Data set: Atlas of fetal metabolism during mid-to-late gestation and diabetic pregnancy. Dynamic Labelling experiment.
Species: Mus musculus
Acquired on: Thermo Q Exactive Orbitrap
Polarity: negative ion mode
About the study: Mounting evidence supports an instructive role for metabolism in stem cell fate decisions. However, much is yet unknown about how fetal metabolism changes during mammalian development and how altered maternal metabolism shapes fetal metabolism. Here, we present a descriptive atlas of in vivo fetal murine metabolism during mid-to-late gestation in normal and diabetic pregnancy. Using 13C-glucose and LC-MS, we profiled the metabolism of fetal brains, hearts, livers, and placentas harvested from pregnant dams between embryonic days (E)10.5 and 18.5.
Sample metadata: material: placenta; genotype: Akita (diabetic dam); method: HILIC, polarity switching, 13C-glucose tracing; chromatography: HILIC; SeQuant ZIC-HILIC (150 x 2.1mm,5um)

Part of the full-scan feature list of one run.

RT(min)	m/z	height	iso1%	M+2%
5.71	248.0531	6.4e4	-	-
5.71	458.6572	6.4e4	-	-
5.71	98.9654	6.0e4	-	-
5.71	380.7063	5.6e4	-	-
5.71	462.6521	5.4e4	-	-
5.71	362.7354	4.8e4	-	-
5.71	360.7380	4.1e4	-	-
5.71	516.6197	3.9e4	-	-
5.71	534.5868	3.8e4	-	-
5.71	313.7772	3.6e4	-	-
5.71	74.9605	3.3e4	-	-
5.71	186.0770	2.3e4	-	-
5.71	176.8753	2.2e4	-	-
5.76	228.9922	1.5e5	-	-
5.76	272.8370	1.2e5	-	-
5.76	196.0638	1.1e5	-	-
5.76	134.8932	1.0e5	-	-
5.76	210.9816	9.0e4	-	-
5.76	132.8663	7.6e4	-	-
5.76	156.9063	6.9e4	-	-
5.76	274.8345	5.7e4	-	-
5.76	190.8909	4.4e4	-	-
5.76	134.8636	3.9e4	-	-
5.76	173.0810	3.6e4	-	-
5.76	144.0005	3.1e4	-	-
5.76	118.9504	2.8e4	-	-
5.76	241.9828	2.7e4	-	-
5.76	428.7114	1.8e4	-	-
5.81	282.9981	1.8e5	-	-
5.81	320.0390	1.6e5	-	-
5.81	187.0365	4.7e4	-	-
5.81	191.0661	4.7e4	-	-
5.87	74.9664	9.7e4	-	-
5.87	188.9017	4.7e4	-	-
5.87	175.0609	3.2e4	-	-
5.93	278.8507	2.1e5	-	-
5.93	119.0002	2.0e5	-	-
5.93	338.8138	1.9e5	-	-
5.93	254.8706	1.9e5	-	-
5.93	360.7959	1.9e5	-	-
5.93	141.9722	1.9e5	-	-
5.93	260.8787	1.8e5	-	-
5.93	474.7277	1.8e5	-	-
5.93	240.8564	1.8e5	-	-
5.93	210.8807	1.7e5	-	-
5.93	342.8239	1.7e5	-	-
5.93	219.8809	1.6e5	-	-
5.93	341.8190	1.6e5	-	-
5.93	436.7720	1.4e5	-	-
5.93	514.6813	1.4e5	-	-
5.93	439.7385	1.2e5	-	-
5.93	98.9471	1.2e5	-	-
5.93	194.9068	1.2e5	-	-
5.93	320.8422	1.2e5	-	-
5.93	416.7624	1.2e5	-	-
5.93	359.7912	1.1e5	-	-
5.93	200.9406	1.1e5	-	-
5.93	423.7646	9.8e4	-	-
5.93	401.7825	9.7e4	-	-
5.93	498.7076	9.1e4	-	-
5.93	203.9071	8.8e4	-	-
5.93	287.8511	8.8e4	-	-
5.93	270.8477	8.4e4	-	-
5.93	398.7902	8.4e4	-	-
5.93	568.6495	7.6e4	-	-
5.93	476.7258	7.5e4	-	-
5.93	218.9127	7.5e4	-	-
5.93	140.9381	7.4e4	-	-
5.93	317.8216	6.6e4	-	-
5.93	296.8228	6.6e4	-	-
5.93	161.9559	6.4e4	-	-
5.93	134.0345	6.3e4	-	-
5.93	378.7676	6.1e4	-	-
5.93	392.7825	6.0e4	-	-
5.93	125.9584	6.0e4	-	-
5.93	145.0504	5.9e4	-	-
5.93	458.7540	5.8e4	-	-
5.93	438.7697	5.8e4	-	-
5.93	179.9283	5.8e4	-	-
5.93	366.7933	5.7e4	-	-
5.93	269.8791	5.5e4	-	-
5.93	441.7362	5.2e4	-	-
5.93	150.0658	4.9e4	-	-
5.93	284.8483	4.9e4	-	-
5.93	256.8690	4.5e4	-	-
5.93	300.8584	4.5e4	-	-
5.93	570.6466	4.5e4	-	-
5.93	164.0702	4.5e4	-	-
5.93	263.8710	4.4e4	-	-
5.93	343.8170	4.3e4	-	-
5.93	131.0351	4.2e4	-	-
5.93	174.9227	4.2e4	-	-
5.93	212.8787	4.1e4	-	-
5.93	373.7875	3.9e4	-	-
5.93	303.9656	3.9e4	-	-
5.93	97.9635	3.5e4	-	-
5.93	146.0345	3.0e4	-	-
5.93	147.0661	2.8e4	-	-
5.93	93.0163	2.7e4	-	-
5.93	359.9317	2.6e4	-	-
